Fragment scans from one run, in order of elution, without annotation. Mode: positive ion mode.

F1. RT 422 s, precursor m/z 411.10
133.05 / 3
135.06 / 4
248.32 / 2
256.00 / 4
301.14 / 8
327.01 / 5
371.16 / 3
373.18 / 3
375.11 / 2
392.15 / 4
404.20 / 3
411.02 / 3
411.09 / 100
411.18 / 2

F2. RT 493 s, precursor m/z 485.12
128.95 / 5
152.67 / 5
226.96 / 5
279.93 / 4
299.24 / 6
373.04 / 6
416.86 / 6
419.86 / 5
426.11 / 6
433.16 / 5
465.67 / 4
482.31 / 5
483.31 / 4
485.11 / 100

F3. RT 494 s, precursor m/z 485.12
73.82 / 2
184.92 / 1
207.04 / 2
245.53 / 2
259.21 / 1
297.71 / 1
299.08 / 1
315.57 / 1
319.82 / 1
320.41 / 2
361.03 / 1
366.31 / 1
399.98 / 2
421.04 / 1
431.12 / 2
442.18 / 2
447.05 / 2
470.40 / 1
482.30 / 1
482.79 / 1
485.11 / 100
485.26 / 1
485.33 / 1
485.40 / 1
485.49 / 1

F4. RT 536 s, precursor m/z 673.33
98.54 / 6
136.99 / 9
150.10 / 7
163.11 / 13
207.14 / 6
221.16 / 8
226.95 / 11
243.13 / 19
243.93 / 6
246.77 / 6
261.15 / 69
262.15 / 8
313.82 / 6
325.11 / 6
337.87 / 6
357.78 / 7
361.16 / 33
362.17 / 8
362.94 / 8
391.16 / 6
404.90 / 12
407.17 / 62
408.17 / 15
409.18 / 8
449.17 / 8
467.88 / 6
606.90 / 7
673.33 / 100

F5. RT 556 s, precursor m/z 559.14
149.10 / 4
216.92 / 3
216.96 / 4
219.31 / 3
226.95 / 4
232.14 / 6
243.07 / 4
266.19 / 3
284.92 / 3
288.92 / 8
301.21 / 10
302.21 / 3
312.30 / 4
352.91 / 4
362.93 / 3
425.87 / 4
448.27 / 4
456.43 / 3
492.12 / 3
525.33 / 4
558.95 / 4
559.03 / 3
559.13 / 100
559.40 / 5
559.52 / 3

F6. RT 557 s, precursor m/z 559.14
158.97 / 2
226.95 / 3
227.06 / 2
267.53 / 2
288.93 / 2
288.98 / 3
301.22 / 2
342.55 / 2
352.90 / 2
362.03 / 2
369.28 / 2
397.85 / 2
438.17 / 2
494.09 / 2
513.39 / 2
526.34 / 2
552.05 / 2
557.08 / 3
557.38 / 3
559.13 / 100
559.27 / 2
559.39 / 3

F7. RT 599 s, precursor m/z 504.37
74.65 / 5
140.07 / 6
168.06 / 42
169.06 / 12
238.94 / 7
288.92 / 6
301.21 / 6
302.92 / 7
311.94 / 8
320.85 / 11
335.71 / 9
404.90 / 6
449.79 / 6
456.85 / 7
460.38 / 100
460.46 / 6
461.38 / 43
462.38 / 12
463.95 / 5
480.84 / 6
490.72 / 6
501.34 / 4
501.36 / 11
502.34 / 10
502.43 / 6
504.32 / 12
504.37 / 78
504.47 / 8

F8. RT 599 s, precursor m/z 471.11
116.05 / 4
117.05 / 4
128.14 / 4
160.71 / 4
172.12 / 16
173.12 / 6
174.11 / 4
210.07 / 5
221.19 / 4
226.95 / 4
226.98 / 7
234.31 / 5
262.69 / 4
270.02 / 5
284.50 / 5
286.04 / 4
315.36 / 4
448.25 / 4
469.34 / 3
469.48 / 6
471.11 / 100
471.33 / 7
471.38 / 4

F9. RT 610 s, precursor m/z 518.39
112.64 / 8
139.11 / 8
158.96 / 7
179.11 / 7
182.08 / 35
184.08 / 8
184.64 / 9
226.86 / 7
233.52 / 6
237.15 / 8
258.63 / 6
277.14 / 7
279.20 / 9
362.93 / 8
379.91 / 7
382.93 / 6
451.88 / 6
472.88 / 7
474.10 / 8
474.19 / 8
474.31 / 7
474.39 / 100
475.39 / 46
515.27 / 8
515.36 / 8
516.36 / 7
518.32 / 8
518.38 / 69

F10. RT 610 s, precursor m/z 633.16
158.97 / 24
201.16 / 5
226.95 / 11
227.95 / 5
292.20 / 5
294.86 / 4
297.09 / 5
305.10 / 4
353.88 / 4
362.93 / 29
430.67 / 4
430.79 / 3
430.91 / 13
498.90 / 6
499.91 / 6
566.90 / 4
570.87 / 5
625.01 / 5
629.54 / 4
630.55 / 4
631.44 / 8
631.54 / 4
633.15 / 100
633.42 / 11
633.50 / 3

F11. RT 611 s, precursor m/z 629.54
150.05 / 31
222.91 / 42
226.95 / 91
285.02 / 35
292.19 / 47
294.95 / 36
297.10 / 43
332.12 / 41
355.07 / 54
355.89 / 42
356.09 / 42
362.70 / 31
362.93 / 30
371.10 / 100
373.10 / 37
386.07 / 38
411.10 / 43
430.91 / 64
477.89 / 40
555.83 / 36
557.18 / 31
577.15 / 36
612.66 / 37
619.41 / 36
626.64 / 40
627.43 / 47
629.52 / 59
629.63 / 31

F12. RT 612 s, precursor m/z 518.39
182.08 / 19
183.08 / 5
474.39 / 100
475.40 / 29
476.40 / 6
518.38 / 76

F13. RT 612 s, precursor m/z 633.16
148.93 / 7
149.05 / 8
158.97 / 19
182.08 / 8
226.95 / 30
294.94 / 4
329.25 / 8
362.92 / 11
363.27 / 7
363.93 / 7
430.91 / 26
431.91 / 6
449.65 / 7
498.90 / 5
514.45 / 7
518.40 / 8
532.39 / 7
566.86 / 8
573.17 / 11
596.32 / 8
598.42 / 7
623.55 / 7
630.56 / 7
631.44 / 7
633.15 / 100
633.42 / 14

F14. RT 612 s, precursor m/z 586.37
182.08 / 23
474.39 / 26
475.39 / 7
476.41 / 4
518.38 / 100
519.39 / 42
520.39 / 11

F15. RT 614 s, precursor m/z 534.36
218.19 / 4
226.97 / 5
425.22 / 4
490.37 / 34
491.37 / 7
492.36 / 3
531.38 / 4
532.36 / 30
534.36 / 100
534.60 / 4

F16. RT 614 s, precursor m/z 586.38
182.08 / 25
474.39 / 30
475.40 / 5
476.40 / 3
518.38 / 100
519.39 / 49
520.39 / 5

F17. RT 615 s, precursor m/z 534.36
181.20 / 7
196.10 / 8
227.96 / 11
266.16 / 7
335.88 / 7
389.37 / 7
402.37 / 7
465.21 / 12
488.41 / 6
489.41 / 15
490.36 / 37
491.37 / 12
492.37 / 6
503.21 / 7
531.12 / 7
531.33 / 6
532.36 / 7
532.86 / 15
534.36 / 100
534.69 / 9

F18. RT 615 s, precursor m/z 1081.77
80.72 / 4
105.26 / 4
182.08 / 39
183.08 / 8
321.87 / 4
345.60 / 6
379.93 / 4
404.37 / 4
463.87 / 4
474.39 / 100
475.39 / 31
476.40 / 21
479.34 / 4
497.38 / 5
518.38 / 98
519.39 / 38
520.39 / 8
521.39 / 6
541.40 / 4
584.74 / 4
585.46 / 5
586.37 / 46
587.37 / 34
588.38 / 6
646.15 / 4
676.88 / 4
873.15 / 4
1013.78 / 8

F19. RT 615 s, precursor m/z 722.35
93.86 / 15
94.74 / 9
158.96 / 36
171.12 / 10
172.03 / 11
182.08 / 25
226.95 / 100
227.96 / 6
242.91 / 9
352.89 / 10
355.30 / 12
430.91 / 7
447.92 / 10
474.39 / 6
475.39 / 14
475.42 / 11
518.38 / 67
519.39 / 43
541.90 / 8
582.86 / 8
586.37 / 10
608.35 / 9
676.34 / 11
677.38 / 9
719.43 / 10
719.49 / 8
722.43 / 8
722.48 / 6

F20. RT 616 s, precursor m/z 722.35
158.97 / 22
175.96 / 6
182.08 / 17
200.96 / 8
201.82 / 8
204.15 / 6
226.95 / 100
228.95 / 8
270.98 / 8
380.92 / 6
447.90 / 10
474.39 / 15
475.41 / 7
497.32 / 8
498.90 / 11
516.94 / 7
518.12 / 8
518.38 / 33
519.39 / 18
542.36 / 7
566.88 / 6
643.75 / 6
685.38 / 7
687.93 / 6
691.97 / 6
719.23 / 7
719.38 / 6
722.47 / 12

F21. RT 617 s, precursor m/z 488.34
135.10 / 5
144.07 / 5
158.97 / 6
200.96 / 4
216.93 / 8
226.95 / 4
262.61 / 5
294.94 / 5
313.81 / 8
352.90 / 4
362.92 / 4
373.22 / 6
400.91 / 5
401.84 / 5
420.89 / 5
477.84 / 5
485.12 / 4
485.33 / 5
486.36 / 5
488.33 / 100

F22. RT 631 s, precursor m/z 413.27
122.92 / 6
131.09 / 7
156.76 / 8
173.08 / 7
205.69 / 6
239.08 / 6
263.15 / 8
272.97 / 7
278.90 / 7
301.14 / 15
330.25 / 6
332.42 / 8
343.14 / 7
359.26 / 6
371.18 / 12
381.56 / 9
381.93 / 9
395.38 / 6
411.08 / 6
411.31 / 12
413.22 / 7
413.27 / 100

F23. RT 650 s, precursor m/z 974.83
92.50 / 8
128.62 / 7
158.96 / 16
226.95 / 100
242.92 / 9
294.94 / 18
318.95 / 7
362.93 / 38
363.92 / 7
411.68 / 7
430.91 / 34
447.90 / 12
448.94 / 9
497.92 / 8
498.90 / 17
566.89 / 21
634.88 / 11
693.04 / 8
702.86 / 22
770.84 / 14
771.82 / 8
771.87 / 11
838.84 / 38
841.85 / 9
872.83 / 7
876.31 / 8
906.85 / 10
913.84 / 8

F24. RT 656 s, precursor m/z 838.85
158.96 / 30
186.12 / 12
218.92 / 11
220.74 / 13
226.95 / 100
227.96 / 10
231.11 / 11
243.95 / 10
271.99 / 10
294.94 / 16
362.93 / 54
377.88 / 10
430.91 / 47
431.91 / 17
492.88 / 16
498.90 / 28
566.88 / 57
567.89 / 10
634.87 / 26
636.88 / 10
637.85 / 10
702.86 / 67
703.87 / 14
704.87 / 11
763.46 / 11
770.85 / 16
838.51 / 11
838.84 / 15

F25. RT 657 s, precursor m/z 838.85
157.13 / 5
158.97 / 12
217.36 / 6
226.95 / 100
227.95 / 7
270.98 / 4
294.94 / 7
362.93 / 20
372.25 / 4
430.92 / 38
431.92 / 8
432.90 / 5
437.19 / 5
498.91 / 13
500.91 / 4
564.17 / 5
566.89 / 33
567.89 / 5
568.90 / 6
601.40 / 5
634.88 / 19
693.52 / 4
702.86 / 27
703.88 / 6
704.87 / 4
770.85 / 5
838.71 / 6
838.83 / 5

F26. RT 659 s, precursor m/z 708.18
158.96 / 9
174.94 / 10
216.92 / 8
226.06 / 9
226.95 / 47
227.96 / 9
263.13 / 8
294.94 / 9
299.11 / 9
300.06 / 14
301.18 / 8
354.90 / 12
362.93 / 9
372.17 / 8
430.92 / 18
432.91 / 8
498.94 / 10
542.48 / 9
566.91 / 10
574.15 / 10
581.37 / 11
646.85 / 9
655.01 / 9
663.47 / 12
705.49 / 8
706.49 / 11
708.17 / 100
708.47 / 11

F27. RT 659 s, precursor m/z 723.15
135.00 / 7
158.96 / 7
175.95 / 7
206.14 / 9
226.95 / 33
243.95 / 6
254.94 / 6
282.84 / 7
294.93 / 5
296.90 / 8
313.21 / 9
362.93 / 7
421.09 / 6
430.91 / 6
447.91 / 6
471.40 / 6
488.87 / 6
515.89 / 9
538.91 / 6
607.38 / 6
634.88 / 8
651.86 / 5
662.13 / 7
719.31 / 6
721.47 / 9
723.14 / 100

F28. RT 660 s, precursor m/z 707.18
158.96 / 4
216.92 / 3
226.85 / 2
226.87 / 3
226.95 / 10
227.96 / 4
229.96 / 3
291.21 / 3
293.19 / 2
328.95 / 2
362.92 / 6
363.93 / 4
389.56 / 4
430.91 / 6
432.91 / 3
433.92 / 2
445.11 / 3
498.91 / 2
502.90 / 3
566.88 / 5
568.88 / 4
657.39 / 2
660.81 / 2
697.13 / 3
702.87 / 5
705.46 / 4
707.17 / 100
707.46 / 2

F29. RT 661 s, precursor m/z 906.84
58.82 / 7
158.97 / 43
226.95 / 100
227.95 / 7
242.93 / 7
268.97 / 8
285.11 / 7
362.93 / 17
430.91 / 17
431.90 / 7
472.91 / 9
489.39 / 7
498.90 / 23
499.44 / 7
543.93 / 8
566.89 / 17
567.89 / 7
573.18 / 8
634.88 / 38
640.80 / 8
643.86 / 8
651.90 / 7
702.86 / 21
770.85 / 22
837.53 / 8
838.81 / 20
877.20 / 8
906.82 / 12

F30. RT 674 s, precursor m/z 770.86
82.15 / 5
90.97 / 6
137.28 / 6
155.15 / 5
156.63 / 6
158.96 / 22
226.95 / 100
227.95 / 7
291.90 / 5
294.94 / 7
362.71 / 5
362.93 / 21
413.30 / 7
430.91 / 27
441.30 / 6
465.24 / 5
482.30 / 6
489.52 / 6
491.85 / 6
498.90 / 45
499.90 / 8
504.82 / 6
566.88 / 30
567.89 / 7
634.88 / 20
635.89 / 8
702.86 / 10
731.01 / 5

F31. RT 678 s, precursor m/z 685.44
158.97 / 11
172.11 / 4
226.95 / 9
227.95 / 3
251.15 / 5
263.13 / 3
270.98 / 4
401.94 / 4
429.11 / 4
430.90 / 5
442.88 / 3
465.21 / 3
478.27 / 4
559.98 / 5
634.87 / 3
640.53 / 4
652.97 / 4
662.84 / 4
667.16 / 3
670.35 / 5
675.53 / 4
683.40 / 3
683.53 / 4
685.36 / 4
685.44 / 100

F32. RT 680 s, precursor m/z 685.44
83.78 / 4
136.07 / 5
158.96 / 4
221.97 / 4
226.95 / 10
274.83 / 4
276.96 / 3
294.95 / 7
318.21 / 7
343.08 / 4
352.90 / 4
362.93 / 4
430.92 / 6
441.29 / 4
478.93 / 4
504.91 / 4
615.38 / 4
615.53 / 4
619.52 / 3
622.96 / 4
626.31 / 4
659.76 / 3
670.95 / 4
683.47 / 4
683.54 / 6
685.29 / 3
685.43 / 100
685.63 / 4

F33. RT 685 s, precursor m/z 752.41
159.97 / 13
184.89 / 7
216.92 / 8
218.92 / 7
226.95 / 12
243.96 / 7
319.04 / 7
373.25 / 7
430.91 / 8
456.34 / 7
472.94 / 9
479.53 / 9
479.85 / 6
524.84 / 9
553.36 / 7
614.82 / 6
681.01 / 7
693.34 / 9
702.88 / 7
709.38 / 100
710.28 / 7
710.37 / 30
711.25 / 6
711.38 / 71
712.12 / 7
712.39 / 16
749.51 / 11
750.40 / 13

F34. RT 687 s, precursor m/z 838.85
69.18 / 5
158.96 / 16
226.95 / 100
228.95 / 8
294.94 / 13
298.98 / 5
336.92 / 7
362.93 / 20
364.93 / 5
392.93 / 5
430.91 / 42
431.91 / 7
491.89 / 5
498.90 / 11
501.91 / 6
542.09 / 6
566.89 / 36
567.90 / 9
633.05 / 5
634.88 / 19
636.87 / 7
666.60 / 5
702.86 / 25
703.86 / 6
704.87 / 6
767.45 / 7
770.86 / 10
772.29 / 6

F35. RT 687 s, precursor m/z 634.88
92.98 / 7
114.48 / 7
158.96 / 57
159.97 / 12
172.66 / 8
193.05 / 9
216.92 / 10
226.95 / 90
227.94 / 9
253.06 / 8
256.96 / 8
294.94 / 8
301.20 / 9
362.93 / 87
363.93 / 10
396.25 / 9
424.11 / 8
430.91 / 100
430.97 / 7
431.92 / 17
432.91 / 9
435.36 / 7
498.90 / 14
499.91 / 8
540.89 / 8
598.91 / 8
632.46 / 12
634.84 / 8

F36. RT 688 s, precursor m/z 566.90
64.19 / 6
158.96 / 24
159.97 / 5
161.04 / 7
226.95 / 76
227.95 / 13
281.30 / 10
294.94 / 18
294.98 / 5
296.94 / 5
299.32 / 6
309.33 / 8
319.21 / 5
349.84 / 7
352.90 / 5
359.08 / 4
362.93 / 100
363.92 / 6
370.87 / 5
430.91 / 62
498.11 / 5
498.91 / 11
503.87 / 6
526.32 / 6
533.85 / 6
534.33 / 5
566.57 / 8
566.88 / 6

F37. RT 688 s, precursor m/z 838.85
149.73 / 4
158.96 / 6
225.00 / 5
226.95 / 100
227.26 / 5
227.34 / 4
271.23 / 4
294.95 / 7
302.98 / 6
331.98 / 4
362.93 / 13
363.94 / 5
369.90 / 6
421.87 / 5
430.92 / 30
433.01 / 4
446.90 / 4
566.90 / 39
567.90 / 8
634.88 / 21
701.39 / 4
702.85 / 26
724.29 / 4
770.82 / 9
770.86 / 6
799.55 / 4
801.57 / 4
838.85 / 8

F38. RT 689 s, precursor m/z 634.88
107.96 / 5
121.23 / 5
158.71 / 6
158.97 / 40
173.17 / 6
175.96 / 6
226.95 / 100
227.95 / 6
242.92 / 6
243.94 / 6
294.94 / 10
301.21 / 7
362.93 / 56
363.93 / 9
397.65 / 7
418.96 / 6
430.91 / 64
431.92 / 12
498.90 / 13
499.90 / 13
575.13 / 5
599.29 / 6
631.43 / 13
632.42 / 5
633.13 / 6
633.17 / 5
634.72 / 5
634.88 / 6

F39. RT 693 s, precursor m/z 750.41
158.97 / 12
164.00 / 7
174.94 / 8
203.06 / 7
226.95 / 12
243.96 / 7
311.31 / 8
336.93 / 8
362.93 / 6
378.90 / 7
388.85 / 7
410.03 / 7
430.99 / 8
524.85 / 7
548.88 / 6
612.90 / 7
656.34 / 7
657.33 / 8
684.82 / 6
695.35 / 6
709.38 / 100
710.38 / 22
711.38 / 43
712.38 / 24
713.38 / 6
746.57 / 7
750.41 / 7
750.52 / 6

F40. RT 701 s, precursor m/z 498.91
89.78 / 4
158.97 / 21
159.97 / 4
162.95 / 4
166.88 / 5
222.98 / 4
226.95 / 100
227.96 / 4
228.96 / 3
294.94 / 7
362.92 / 16
363.93 / 5
441.00 / 4
464.24 / 4
467.28 / 4
495.55 / 3
496.82 / 4
497.32 / 4
497.38 / 6
499.30 / 4

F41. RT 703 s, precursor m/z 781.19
158.97 / 6
200.94 / 5
226.95 / 12
241.19 / 5
243.94 / 5
277.15 / 6
314.06 / 8
333.17 / 5
336.58 / 8
362.93 / 9
430.92 / 5
439.14 / 5
445.19 / 6
455.32 / 6
499.92 / 5
509.10 / 5
510.91 / 5
566.89 / 5
575.82 / 5
598.88 / 5
642.48 / 6
702.87 / 6
737.99 / 6
770.85 / 7
778.44 / 5
779.50 / 11
781.19 / 100
781.35 / 6

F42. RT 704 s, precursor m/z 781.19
56.24 / 11
158.96 / 8
226.95 / 42
227.95 / 7
228.95 / 9
243.94 / 8
269.97 / 7
298.97 / 7
362.94 / 9
368.88 / 10
430.92 / 8
441.14 / 7
454.17 / 8
498.90 / 7
502.91 / 7
610.98 / 7
619.05 / 9
717.44 / 8
743.37 / 8
760.82 / 7
767.31 / 8
770.84 / 7
778.03 / 7
779.51 / 19
779.57 / 9
779.63 / 8
780.96 / 8
781.18 / 100

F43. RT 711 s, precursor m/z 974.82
158.96 / 8
226.95 / 100
227.06 / 4
227.96 / 5
294.94 / 5
362.93 / 23
430.92 / 24
431.92 / 5
478.94 / 6
498.90 / 7
566.89 / 10
567.90 / 5
629.89 / 4
634.87 / 8
702.87 / 25
702.94 / 5
703.86 / 8
704.87 / 9
770.84 / 19
771.81 / 5
838.84 / 18
839.87 / 5
840.38 / 5
864.29 / 4
872.87 / 5
906.83 / 9
917.30 / 5
974.81 / 6

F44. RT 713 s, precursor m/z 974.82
105.78 / 8
158.97 / 27
226.95 / 100
227.96 / 8
228.95 / 11
252.92 / 9
294.94 / 22
301.23 / 10
362.92 / 45
371.17 / 8
404.36 / 8
422.90 / 9
430.91 / 60
498.90 / 26
507.12 / 9
566.69 / 10
566.90 / 21
634.88 / 9
654.87 / 8
702.87 / 44
770.85 / 35
772.87 / 13
838.84 / 43
839.83 / 12
872.83 / 8
902.82 / 9
906.83 / 15
974.78 / 9

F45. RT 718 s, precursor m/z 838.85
48.16 / 4
158.96 / 14
159.01 / 5
197.15 / 4
210.41 / 6
226.95 / 100
243.94 / 4
294.94 / 5
362.93 / 21
362.99 / 4
430.91 / 35
432.92 / 5
437.18 / 9
453.20 / 4
498.90 / 9
566.89 / 53
567.91 / 5
568.90 / 4
570.83 / 4
610.92 / 4
634.88 / 24
636.88 / 5
702.86 / 44
703.87 / 9
770.85 / 25
772.86 / 5
802.54 / 5
838.84 / 7

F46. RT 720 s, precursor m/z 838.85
79.69 / 5
158.97 / 19
226.95 / 100
227.95 / 4
229.97 / 4
294.94 / 14
329.63 / 5
362.93 / 24
363.93 / 5
393.28 / 4
430.91 / 29
435.91 / 4
498.90 / 14
499.92 / 5
509.09 / 4
526.88 / 4
566.89 / 34
570.87 / 5
634.88 / 13
702.41 / 4
702.86 / 17
703.86 / 5
770.85 / 15
771.83 / 4
799.57 / 5
822.06 / 4
836.04 / 4
838.57 / 4

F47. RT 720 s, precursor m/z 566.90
90.97 / 9
153.89 / 8
158.54 / 6
158.97 / 33
160.97 / 9
218.45 / 11
226.95 / 100
227.96 / 7
292.20 / 8
294.94 / 19
298.92 / 8
362.25 / 10
362.93 / 73
363.93 / 12
364.92 / 10
430.91 / 39
431.92 / 5
432.92 / 9
479.16 / 8
498.91 / 9
499.90 / 7
504.87 / 8
566.91 / 6

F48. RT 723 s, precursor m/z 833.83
156.00 / 10
158.97 / 7
218.93 / 7
226.95 / 100
242.92 / 6
270.98 / 9
288.11 / 7
305.87 / 9
361.84 / 7
362.93 / 49
374.88 / 7
379.91 / 10
386.22 / 7
406.93 / 8
420.89 / 6
430.92 / 23
431.92 / 7
453.42 / 6
498.90 / 10
506.27 / 6
566.89 / 28
634.87 / 8
674.27 / 8
702.86 / 29
703.85 / 7
765.87 / 7
770.86 / 20
804.30 / 8

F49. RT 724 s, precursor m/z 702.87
158.97 / 30
159.97 / 5
226.95 / 85
227.95 / 7
294.94 / 8
303.00 / 6
357.57 / 5
362.93 / 35
364.92 / 6
410.44 / 5
430.91 / 100
431.92 / 12
432.91 / 7
498.91 / 32
499.90 / 4
500.90 / 3
566.89 / 29
567.88 / 4
569.88 / 5
634.90 / 5
636.76 / 6
699.49 / 5
700.93 / 5

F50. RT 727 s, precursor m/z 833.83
136.06 / 7
158.96 / 17
215.10 / 8
226.95 / 100
243.95 / 8
294.94 / 15
362.93 / 63
401.00 / 8
420.87 / 7
422.87 / 7
430.91 / 24
431.91 / 7
489.08 / 7
493.03 / 7
497.32 / 8
498.90 / 14
558.85 / 8
566.89 / 21
634.88 / 17
634.94 / 8
695.89 / 7
702.87 / 31
763.40 / 7
770.82 / 10
770.87 / 13
788.86 / 8
816.51 / 7
833.59 / 8

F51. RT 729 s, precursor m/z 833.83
102.68 / 8
106.96 / 7
158.97 / 8
215.14 / 7
219.10 / 7
226.95 / 100
227.96 / 9
294.94 / 7
344.87 / 6
354.89 / 6
362.93 / 43
420.90 / 8
422.88 / 7
430.91 / 19
446.89 / 6
453.36 / 7
488.88 / 10
498.91 / 14
543.90 / 8
566.89 / 22
567.05 / 6
583.87 / 7
634.88 / 15
692.87 / 6
702.87 / 17
717.88 / 7
770.85 / 9
770.99 / 6

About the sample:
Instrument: maXis
Preparation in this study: Compounds in DMSO at 10 mM, pooled from plate wells, analysed by LC-MS/MS on a maXis qTOF.
Source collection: NIH clinical collection plate
Extract: DMSO
Material: pooled drug library compounds in DMSO
Run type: standard
Study: FDA(Selleckchemicals) NIHcollectionIandII
